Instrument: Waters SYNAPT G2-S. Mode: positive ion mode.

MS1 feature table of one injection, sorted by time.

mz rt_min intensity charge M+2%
479.267 20.19 2.4e2 - -
832.115 20.19 4.1e2 - -
317.199 20.19 3.4e2 2 -
426.077 20.20 2.4e2 - -
769.115 20.20 2.3e2 - -
170.129 20.20 4.5e2 - -
355.371 20.20 2.9e2 - -
549.332 20.21 2.9e2 - -
129.103 20.21 2.7e2 - -
515.347 20.22 3.8e2 - -
633.397 20.22 2.8e2 - -
811.147 20.22 2.3e2 - -
367.929 20.23 2.5e2 - -
400.257 20.23 2.4e2 - -
299.164 20.23 3.5e2 - -
310.333 20.23 2.6e2 - -
451.319 20.23 2.7e2 - -
769.137 20.24 3.5e2 - -
520.325 20.24 2.5e2 - -
421.230 20.24 2.9e2 - -
427.072 20.24 2.7e2 - -
418.240 20.24 2.3e2 - -
474.330 20.24 2.9e2 - -
310.238 20.24 2.4e2 - -
341.266 20.24 2.3e2 - -
563.356 20.24 2.3e2 - -
373.259 20.25 3.6e2 - -
490.411 20.25 3.8e2 - -
451.324 20.26 2.6e2 - -
395.764 20.26 3.5e2 - -
240.234 20.26 3.0e2 - -
388.255 20.27 2.3e2 - -
466.316 20.27 2.7e2 - -
550.321 20.27 2.6e2 - -
356.072 20.27 2.4e2 - -
452.319 20.28 3.7e2 2 -
382.288 20.28 3.4e2 - -
336.345 20.28 3.4e2 - -
551.391 20.28 3.4e2 - -
790.109 20.28 3.0e2 - -
161.060 20.28 2.3e2 - -
254.166 20.28 2.3e2 - -
332.268 20.28 2.9e2 - -
478.271 20.28 4.1e2 - -
304.302 20.28 3.2e2 - -
490.413 20.28 3.2e2 - -
434.237 20.28 2.8e2 - -
374.257 20.28 2.5e2 - -
410.292 20.29 4.4e2 - -
426.077 20.29 3.2e2 - -
467.128 20.29 2.8e2 - -
503.322 20.29 3.3e2 - -
382.291 20.29 3.3e2 - -
564.337 20.29 2.8e2 - -
158.013 20.30 4.4e2 - -
240.231 20.30 2.5e2 - -
473.827 20.30 3.8e2 - -
790.102 20.30 3.4e2 - -
329.253 20.30 3.0e2 - -
157.976 20.30 2.6e2 - -
106.087 20.31 2.3e2 - -
550.322 20.33 2.7e2 - -
552.386 20.33 2.7e2 - -
880.167 20.34 2.5e2 - -
503.321 20.34 2.4e2 - -
319.288 20.35 4.6e2 - -
288.256 20.35 3.8e2 - -
310.236 20.35 3.6e2 - -
790.111 20.35 3.2e2 - -
451.320 20.36 3.8e2 - -
480.277 20.36 2.6e2 - -
434.234 20.36 3.5e2 - -
341.269 20.36 3.3e2 - -
479.267 20.36 4.4e2 - -
519.322 20.36 3.0e2 - -
129.103 20.36 2.8e2 - -
332.269 20.37 4.1e2 - -
588.388 20.37 3.4e2 - -
512.410 20.37 2.7e2 - -
503.324 20.37 2.6e2 - -
512.418 20.38 4.7e2 - -
852.134 20.38 4.0e2 - -
846.138 20.38 3.4e2 - -
450.343 20.38 2.6e2 - -
591.384 20.38 2.3e2 - -
221.031 20.38 2.3e2 - -
528.882 20.39 2.5e2 - -
337.358 20.40 4.2e2 - -
556.445 20.40 2.9e2 - -
490.406 20.40 2.5e2 - -
790.101 20.41 3.0e2 - -
562.317 20.41 2.8e2 - -
614.486 20.41 2.6e2 - -
207.033 20.41 2.4e2 - -
530.381 20.41 2.3e2 - -
395.764 20.41 3.3e2 - -
310.331 20.41 2.5e2 - -
811.145 20.41 2.4e2 - -
479.282 20.41 3.0e2 - -
852.148 20.42 4.4e2 1 -
862.096 20.42 3.9e2 - -
372.760 20.42 2.8e2 - -
551.387 20.42 4.0e2 1 -
369.285 20.42 2.5e2 - -
336.348 20.43 3.5e2 - -
790.112 20.44 3.9e2 - -
279.096 20.44 3.4e2 - -
544.381 20.44 2.6e2 2 -
633.401 20.44 2.4e2 - -
507.325 20.45 3.5e2 1 -
410.287 20.45 2.3e2 - -
434.247 20.45 4.2e2 - -
519.324 20.45 3.6e2 - -
528.882 20.45 2.6e2 2 -
853.147 20.45 2.3e2 - -
382.294 20.45 3.8e2 - -
544.307 20.45 3.1e2 - -
634.390 20.45 2.3e2 - -
490.409 20.46 4.3e2 - -
400.343 20.46 3.3e2 - -
507.330 20.46 2.5e2 - -
474.326 20.46 3.2e2 - -
827.153 20.46 3.5e2 - -
503.325 20.46 3.2e2 - -
388.254 20.46 2.8e2 - -
526.431 20.46 2.5e2 - -
563.346 20.46 2.4e2 - -
466.318 20.47 4.5e2 - -
588.381 20.47 4.1e2 - -
382.288 20.47 2.8e2 - -
410.292 20.47 4.4e2 - -
790.104 20.47 3.6e2 - -
847.129 20.48 3.3e2 - -
555.182 20.49 2.3e2 - -
868.112 20.49 3.2e2 - -
158.997 20.49 2.9e2 - -
363.315 20.49 4.3e2 - -
240.234 20.49 3.3e2 - -
806.068 20.49 2.3e2 - -
170.129 20.50 4.1e2 - -
432.053 20.50 3.8e2 - -
544.308 20.50 2.7e2 - -
634.398 20.50 2.7e2 - -
367.928 20.50 2.6e2 3 -
769.128 20.50 4.4e2 - -
884.077 20.50 3.6e2 - -
372.757 20.50 4.6e2 - -
517.306 20.50 2.9e2 - -
519.328 20.51 4.7e2 - -
576.278 20.51 4.4e2 1 -
317.198 20.51 4.4e2 - -
507.320 20.51 3.9e2 - -
559.374 20.51 3.4e2 - -
294.218 20.51 3.2e2 - -
272.261 20.51 2.7e2 - -
468.127 20.51 2.6e2 - -
279.098 20.51 2.4e2 - -
371.099 20.52 2.9e2 - -
863.102 20.52 2.6e2 - -
810.146 20.53 3.3e2 - -
508.324 20.53 2.3e2 - -
591.380 20.53 2.8e2 - -
444.350 20.53 2.8e2 - -
452.322 20.54 3.1e2 - -
428.038 20.54 3.0e2 - -
310.331 20.54 2.4e2 - -
454.436 20.54 3.2e2 - -
479.270 20.54 2.3e2 - -
562.317 20.57 2.9e2 - -
567.337 20.58 4.1e2 - -
550.318 20.58 4.1e2 - -
421.366 20.59 2.5e2 - -
332.228 20.59 2.4e2 2 -
382.291 20.59 3.3e2 - -
868.119 20.59 2.7e2 - -
811.136 20.59 3.9e2 - -
645.537 20.59 3.7e2 - -
549.332 20.59 3.1e2 - -
464.252 20.59 2.4e2 - -
827.146 20.59 2.4e2 - -
746.569 20.59 2.3e2 - -
475.249 20.60 2.9e2 - -
544.379 20.60 2.5e2 2 -
158.013 20.61 2.4e2 - -
256.969 20.61 2.9e2 - -
336.347 20.61 2.8e2 - -
241.274 20.61 2.6e2 - -
258.280 20.61 2.5e2 - -
450.345 20.61 2.5e2 - -
853.148 20.61 2.3e2 - -
372.102 20.62 2.3e2 - -
551.889 20.62 3.3e2 - -
559.375 20.63 4.1e2 - -
426.079 20.63 2.8e2 - -
140.003 20.63 4.5e2 - -
372.754 20.63 3.5e2 - -
437.549 20.63 2.5e2 - -
386.296 20.64 3.1e2 - -
317.202 20.64 2.8e2 - -
563.349 20.64 2.4e2 - -
544.300 20.64 2.3e2 - -
499.297 20.65 2.5e2 - -
551.383 20.65 2.5e2 - -
645.533 20.65 2.4e2 - -
826.164 20.66 3.0e2 - -
490.411 20.66 4.4e2 - -
544.306 20.67 3.9e2 - -
336.344 20.67 2.8e2 - -
545.344 20.67 2.3e2 - -
528.883 20.67 2.9e2 2 -
811.143 20.67 3.4e2 - -
559.372 20.67 3.0e2 - -
444.306 20.67 2.4e2 - -
500.281 20.67 2.4e2 - -
281.049 20.69 3.5e2 - -
432.059 20.69 3.1e2 - -
645.531 20.69 2.7e2 1 -
559.385 20.69 2.3e2 - -
474.332 20.69 2.3e2 - -
569.334 20.70 2.3e2 - -
603.400 20.70 2.5e2 - -
374.258 20.70 2.4e2 - -
503.320 20.70 3.1e2 - -
410.292 20.71 3.7e2 - -
551.890 20.71 3.5e2 - -
568.334 20.71 3.3e2 - -
348.324 20.71 2.5e2 - -
413.337 20.71 2.4e2 - -
746.566 20.71 3.4e2 - -
430.323 20.71 2.8e2 - -
279.279 20.71 2.6e2 - -
852.144 20.72 4.2e2 - -
528.881 20.72 2.8e2 - -
488.357 20.72 2.5e2 - -
589.385 20.72 2.3e2 - -
382.292 20.72 3.5e2 - -
549.332 20.72 3.4e2 - -
852.135 20.72 2.8e2 - -
832.118 20.72 2.6e2 - -
408.221 20.72 2.3e2 - -
337.358 20.72 4.2e2 - -
474.329 20.72 3.4e2 - -
880.119 20.72 3.1e2 - -
562.318 20.72 2.9e2 - -
485.281 20.72 2.4e2 - -
456.526 20.72 2.3e2 - -
451.323 20.73 3.7e2 - -
348.330 20.73 2.8e2 - -
129.103 20.74 3.5e2 - -
465.395 20.74 3.2e2 - -
465.389 20.75 4.2e2 - -
875.102 20.75 4.0e2 - -
860.117 20.75 2.8e2 - -
317.201 20.75 2.3e2 - -
880.110 20.76 4.1e2 - -
407.340 20.76 3.6e2 - -
877.101 20.76 3.2e2 2 -
855.133 20.76 2.4e2 - -
499.297 20.76 2.3e2 - -
846.134 20.76 3.4e2 - -
302.289 20.76 2.7e2 - -
207.033 20.76 2.4e2 - -
868.101 20.76 2.3e2 - -
198.187 20.76 4.4e2 - -
348.325 20.76 2.9e2 - -
428.038 20.77 3.2e2 - -
839.146 20.78 4.5e2 1 -
825.143 20.78 4.2e2 - -
552.391 20.78 2.3e2 - -
466.318 20.78 3.4e2 2 -
836.046 20.78 3.2e2 - -
294.219 20.78 3.1e2 - -
490.407 20.78 2.9e2 - -
254.164 20.80 2.5e2 - -
241.236 20.80 2.5e2 - -
908.205 20.81 3.9e2 - -
885.089 20.81 2.4e2 - -
304.302 20.81 2.4e2 - -
410.793 20.81 2.3e2 - -
452.320 20.81 3.4e2 - -
645.541 20.81 3.2e2 - -
434.249 20.81 3.0e2 - -
381.805 20.81 2.6e2 - -
444.351 20.81 2.5e2 - -
407.334 20.81 2.5e2 - -
896.080 20.82 3.3e2 1 -
634.394 20.82 2.8e2 - -
418.238 20.82 2.4e2 - -
866.112 20.83 3.8e2 - -
367.930 20.83 3.1e2 - -
351.056 20.83 2.4e2 - -
909.212 20.83 4.0e2 - -
337.355 20.83 3.7e2 - -
896.084 20.83 3.6e2 - -
888.096 20.83 2.6e2 - -
559.384 20.83 2.3e2 - -
223.064 20.84 2.6e2 - -
373.258 20.84 3.5e2 - -
317.700 20.84 2.4e2 - -
877.111 20.84 3.6e2 - -
519.328 20.84 3.3e2 - -
553.443 20.84 2.6e2 - -
509.420 20.85 4.1e2 - -
336.346 20.85 2.8e2 - -
479.269 20.85 2.8e2 - -
866.620 20.85 2.7e2 - -
294.695 20.86 2.8e2 - -
485.280 20.86 2.5e2 - -
645.534 20.86 4.3e2 - -
368.262 20.86 2.9e2 - -
825.165 20.86 4.2e2 - -
588.371 20.86 2.5e2 - -
509.413 20.87 3.7e2 - -
425.297 20.87 3.3e2 - -
528.884 20.87 3.1e2 - -
329.252 20.87 2.3e2 - -
282.053 20.87 2.3e2 - -
410.292 20.87 4.2e2 - -
468.126 20.87 2.3e2 - -
634.397 20.87 2.6e2 - -
367.927 20.87 2.5e2 - -
867.110 20.87 2.4e2 - -
372.312 20.88 4.3e2 - -
855.122 20.88 3.9e2 2 -
551.385 20.88 3.7e2 - -
268.264 20.88 2.7e2 - -
880.121 20.88 2.6e2 - -
529.381 20.88 2.6e2 - -
310.331 20.88 2.5e2 - -
517.371 20.88 2.4e2 - -
429.323 20.88 2.4e2 - -
279.282 20.88 2.3e2 - -
702.537 20.88 3.2e2 - -
329.152 20.88 3.0e2 - -
588.381 20.89 4.5e2 - -
544.379 20.89 2.6e2 - -
329.318 20.89 3.3e2 - -
866.117 20.89 3.1e2 - -
240.269 20.89 2.7e2 - -
427.078 20.89 2.4e2 - -
158.997 20.90 3.7e2 - -
279.094 20.90 3.9e2 - -
281.053 20.90 3.6e2 - -
317.201 20.90 2.7e2 - -
877.111 20.91 2.8e2 - -
428.038 20.91 2.9e2 - -
296.194 20.91 2.7e2 - -
426.076 20.91 2.7e2 - -
438.555 20.92 3.9e2 - -
268.265 20.92 2.3e2 - -
438.056 20.92 4.3e2 - -
452.322 20.92 4.1e2 - -
591.377 20.92 3.1e2 - -
909.210 20.92 3.0e2 - -
556.443 20.92 2.8e2 - -
530.383 20.93 3.0e2 - -
550.319 20.93 3.4e2 - -
634.392 20.93 2.8e2 - -
600.469 20.93 2.4e2 - -
811.138 20.94 2.3e2 - -
464.253 20.95 2.9e2 - -
861.158 20.95 3.2e2 - -
841.176 20.95 2.6e2 - -
512.418 20.96 4.7e2 - -
520.327 20.96 2.9e2 - -
426.081 20.96 2.7e2 - -
825.159 20.96 3.6e2 1 -
859.129 20.96 3.4e2 - -
337.359 20.96 3.3e2 - -
415.263 20.96 3.1e2 - -
372.754 20.96 2.7e2 - -
367.929 20.96 2.5e2 - -
279.095 20.97 3.3e2 - -
702.537 20.97 2.9e2 - -
254.164 20.97 2.4e2 - -
846.133 20.97 2.3e2 - -
304.298 20.97 2.3e2 - -
433.268 20.97 2.9e2 - -
875.097 20.97 2.5e2 - -
59.061 20.97 4.2e2 - -
433.276 20.97 2.7e2 - -
528.884 20.97 2.3e2 - -
591.382 20.98 2.8e2 - -
492.339 20.98 2.4e2 - -
337.363 20.98 2.4e2 - -
556.445 20.98 3.5e2 - -
488.360 20.98 2.6e2 - -
485.281 20.98 2.4e2 - -
856.133 20.99 3.1e2 - -
862.155 20.99 2.8e2 - -
512.413 20.99 2.4e2 - -
570.460 20.99 2.3e2 - -
898.095 20.99 3.7e2 - -
450.343 20.99 3.0e2 - -
329.252 20.99 2.9e2 - -
346.311 21.00 4.3e2 - -
544.306 21.00 4.1e2 - -
551.891 21.00 4.0e2 - -
347.313 21.00 2.8e2 - -
451.320 21.00 4.3e2 - -
